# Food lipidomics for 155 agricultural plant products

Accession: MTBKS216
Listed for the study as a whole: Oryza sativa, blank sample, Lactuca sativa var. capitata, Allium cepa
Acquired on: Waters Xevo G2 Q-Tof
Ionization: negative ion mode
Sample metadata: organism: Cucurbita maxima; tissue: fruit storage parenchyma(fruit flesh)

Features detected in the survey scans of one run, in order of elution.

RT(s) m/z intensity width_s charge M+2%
561 195.813 6.5e2 6 - -
561 767.416 3.1e2 5 - -
561 197.810 3.5e2 3 - -
561 692.448 2.7e2 2 - -
561 148.053 5.1e2 1 - -
561 697.492 3.1e2 3 - -
561 121.037 2.8e2 1 - -
562 106.041 2.6e2 2 - -
562 693.458 6.1e2 4 - -
562 670.456 5.9e2 1 - -
562 144.883 4.7e2 6 - -
562 123.055 2.6e2 3 - -
563 672.470 4.4e2 3 - -
563 199.801 3.1e2 2 - -
563 219.845 3.1e2 4 - -
563 695.462 4.7e2 2 - -
563 324.716 3.0e2 2 - -
563 485.277 2.7e2 2 - -
564 670.448 6.5e2 5 - -
564 144.879 3.8e2 2 - -
564 692.433 2.5e2 2 - -
564 123.058 2.5e2 3 - -
564 187.943 3.0e2 3 - -
564 142.881 4.3e2 4 - -
564 100.934 3.5e2 5 - -
564 221.846 3.4e2 2 - -
565 697.466 4.1e2 2 - -
565 138.023 3.0e2 3 - -
565 322.719 2.9e2 3 - -
565 106.039 2.3e2 2 - -
565 162.894 2.2e2 2 - -
566 691.438 5.9e2 5 - -
566 221.837 3.9e2 2 - -
567 110.038 2.6e2 2 - -
567 695.474 6.3e2 2 - -
567 134.035 2.3e2 2 - -
567 197.808 7.5e2 9 - -
567 106.043 3.0e2 3 - -
568 127.049 6.2e2 2 - -
568 754.406 3.3e2 1 - -
568 697.488 4.3e2 4 - -
568 219.846 2.7e2 3 - -
568 195.809 6.6e2 3 - -
569 694.459 3.1e2 1 - -
569 698.481 2.4e2 2 - -
569 100.933 2.8e2 3 - -
569 158.972 2.4e2 2 - -
570 673.475 2.7e2 5 - -
570 125.036 2.2e2 3 - -
570 697.471 4.3e2 3 - -
570 158.981 3.9e2 2 - -
570 139.051 3.5e2 1 - -
570 699.494 3.2e2 4 - -
572 672.470 5.9e2 2 - -
572 485.287 5.3e2 3 - -
572 127.046 4.2e2 1 - -
572 142.881 2.9e2 6 - -
572 148.051 2.4e2 2 - -
572 187.940 5.0e2 1 - -
572 124.049 3.3e2 2 - -
572 110.039 2.5e2 2 - -
573 320.715 5.2e2 2 - -
573 181.936 3.8e2 1 - -
573 199.802 2.6e2 5 - -
573 123.056 3.6e2 2 - -
573 100.935 2.7e2 2 - -
573 733.445 2.6e2 1 - -
574 695.471 4.6e2 2 - -
574 158.976 4.0e2 1 - -
574 286.748 2.3e2 2 - -
574 199.805 2.9e2 1 - -
574 691.427 5.7e2 1 1 -
574 318.714 5.4e2 2 - -
574 320.719 3.9e2 2 - -
574 195.814 3.2e2 3 - -
574 164.837 2.2e2 2 - -
575 672.464 5.7e2 2 - -
575 696.475 3.0e2 3 - -
575 120.056 3.0e2 1 - -
575 106.041 2.7e2 1 - -
575 158.976 4.5e2 2 - -
575 121.042 2.5e2 3 - -
576 322.709 3.3e2 2 - -
576 695.451 4.5e2 1 - -
576 697.475 4.1e2 2 - -
576 137.031 4.1e2 2 - -
576 732.437 2.4e2 4 - -
577 691.432 7.2e2 3 - -
577 670.450 7.6e2 2 - -
578 693.447 6.5e2 4 - -
578 691.423 5.8e2 2 - -
578 219.845 4.6e2 1 - -
578 699.499 2.2e2 3 - -
578 697.472 4.6e2 3 - -
578 130.034 3.3e2 3 - -
578 158.973 2.5e2 3 - -
578 136.050 2.6e2 3 - -
578 142.882 3.7e2 3 - -
578 195.810 3.6e2 2 - -
578 694.452 2.9e2 2 - -
579 221.842 3.1e2 3 - -
579 157.929 2.6e2 1 - -
579 727.393 2.5e2 1 - -
579 320.711 2.9e2 3 - -
580 670.456 7.3e2 3 - -
580 672.454 4.4e2 3 - -
581 219.845 3.6e2 2 - -
581 673.471 2.2e2 2 - -
582 693.445 5.9e2 4 1 -
582 124.051 3.1e2 1 - -
582 142.884 3.3e2 4 - -
583 697.477 4.6e2 2 - -
583 195.809 3.3e2 2 - -
583 130.043 2.5e2 1 - -
583 100.935 2.3e2 1 - -
583 110.040 2.2e2 2 - -
583 134.035 3.0e2 1 - -
583 769.433 2.2e2 1 - -
583 158.974 2.7e2 4 - -
584 694.456 2.3e2 3 - -
584 324.713 3.4e2 3 - -
584 106.038 2.6e2 2 - -
584 698.489 2.4e2 6 - -
584 691.430 7.1e2 4 - -
584 670.454 6.1e2 2 - -
584 322.715 4.5e2 3 - -
585 201.955 3.4e2 1 - -
585 142.882 2.5e2 2 - -
585 672.475 3.9e2 5 - -
586 167.876 4.5e2 2 - -
586 754.430 2.3e2 1 - -
586 187.941 3.6e2 2 - -
586 197.810 5.8e2 6 - -
586 697.482 4.7e2 3 - -
586 144.882 4.4e2 3 - -
586 692.425 2.8e2 1 - -
587 195.809 6.2e2 4 - -
587 673.465 4.0e2 5 - -
587 318.719 2.5e2 1 - -
587 672.464 3.8e2 2 - -
588 695.468 6.5e2 3 1 -
588 144.879 4.5e2 4 - -
588 138.021 2.2e2 4 - -
588 670.454 7.1e2 2 - -
588 136.052 2.5e2 1 - -
588 142.880 4.2e2 3 - -
589 754.417 2.9e2 2 - -
589 219.845 2.2e2 1 - -
589 146.880 2.7e2 1 - -
589 201.957 3.8e2 1 - -
589 430.624 3.0e2 1 - -
589 106.040 2.3e2 2 - -
590 695.455 6.7e2 3 1 -
590 673.475 2.6e2 2 - -
590 732.438 2.4e2 4 - -
590 697.490 2.4e2 1 - -
590 148.054 2.4e2 3 - -
591 322.717 3.4e2 4 - -
591 142.884 2.3e2 4 - -
591 221.842 2.8e2 1 - -
591 697.481 4.5e2 4 - -
592 195.809 4.5e2 4 - -
592 123.058 3.8e2 2 - -
592 737.443 2.2e2 3 - -
592 187.942 2.4e2 2 - -
593 110.045 4.4e2 2 - -
593 138.017 2.6e2 3 - -
593 142.880 2.4e2 2 - -
593 485.286 2.2e2 3 - -
594 695.466 4.8e2 3 - -
595 142.884 2.9e2 2 - -
595 120.022 3.7e2 2 - -
595 699.500 2.9e2 4 - -
595 120.053 2.7e2 1 - -
596 136.048 3.2e2 1 - -
596 485.283 2.2e2 1 - -
596 673.482 5.6e2 2 - -
596 100.935 2.9e2 1 - -
596 695.462 4.4e2 4 - -
596 729.429 3.4e2 2 - -
596 692.432 2.7e2 2 - -
597 320.716 3.8e2 2 - -
597 738.434 3.3e2 2 - -
597 142.881 4.3e2 2 - -
597 123.056 3.8e2 1 - -
598 670.452 7.0e2 10 - -
598 199.808 3.3e2 2 - -
598 219.846 2.6e2 2 - -
598 158.978 2.8e2 3 - -
598 324.708 2.2e2 3 - -
599 729.415 3.6e2 2 - -
599 106.040 2.9e2 2 - -
599 672.469 4.8e2 3 - -
600 320.711 3.0e2 3 - -
600 754.424 2.6e2 3 - -
600 322.713 5.8e2 4 - -
600 791.417 2.3e2 2 - -
601 195.813 5.5e2 3 - -
601 696.458 2.4e2 2 - -
601 219.843 3.4e2 4 - -
